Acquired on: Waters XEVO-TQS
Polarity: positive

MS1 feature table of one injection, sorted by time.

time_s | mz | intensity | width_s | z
48 | 189.074 | 1.7e6 | 18 | -
50 | 145.849 | 2.0e6 | 12 | -
50 | 145.465 | 2.0e6 | 22 | -
50 | 112.612 | 1.3e6 | 10 | -
52 | 148.730 | 3.1e6 | 39 | -
52 | 158.977 | 2.8e6 | 31 | -
52 | 159.105 | 2.4e6 | 27 | -
52 | 133.233 | 2.1e6 | 16 | -
52 | 117.287 | 2.1e6 | 39 | -
52 | 85.971 | 2.0e6 | 39 | -
52 | 112.676 | 1.9e6 | 33 | -
52 | 175.178 | 1.6e6 | 27 | -
52 | 125.228 | 1.5e6 | 22 | -
54 | 182.030 | 2.7e6 | 45 | -
54 | 293.256 | 2.4e6 | 22 | -
54 | 134.322 | 2.3e6 | 33 | -
54 | 118.952 | 1.9e6 | 18 | -
54 | 194.901 | 1.9e6 | 16 | -
54 | 160.129 | 1.3e6 | 27 | -
56 | 86.163 | 2.0e6 | 29 | -
56 | 182.286 | 1.8e6 | 12 | -
56 | 147.770 | 1.4e6 | 14 | -
56 | 148.410 | 1.3e6 | 12 | -
58 | 199.191 | 2.9e6 | 12 | -
58 | 84.370 | 2.8e6 | 43 | -
58 | 142.903 | 1.9e6 | 12 | -
58 | 160.001 | 1.8e6 | 12 | -
58 | 131.696 | 1.7e6 | 16 | -
58 | 147.834 | 1.7e6 | 18 | -
60 | 222.500 | 2.7e6 | 22 | -
60 | 132.657 | 2.1e6 | 16 | -
60 | 179.148 | 1.5e6 | 12 | -
62 | 234.923 | 2.3e6 | 22 | -
62 | 85.779 | 2.3e6 | 41 | -
64 | 295.817 | 3.0e6 | 24 | -
64 | 75.084 | 2.3e6 | 20 | -
64 | 84.434 | 2.0e6 | 18 | -
64 | 182.222 | 1.9e6 | 22 | -
66 | 220.771 | 6.1e6 | 39 | -
66 | 296.329 | 3.1e6 | 18 | -
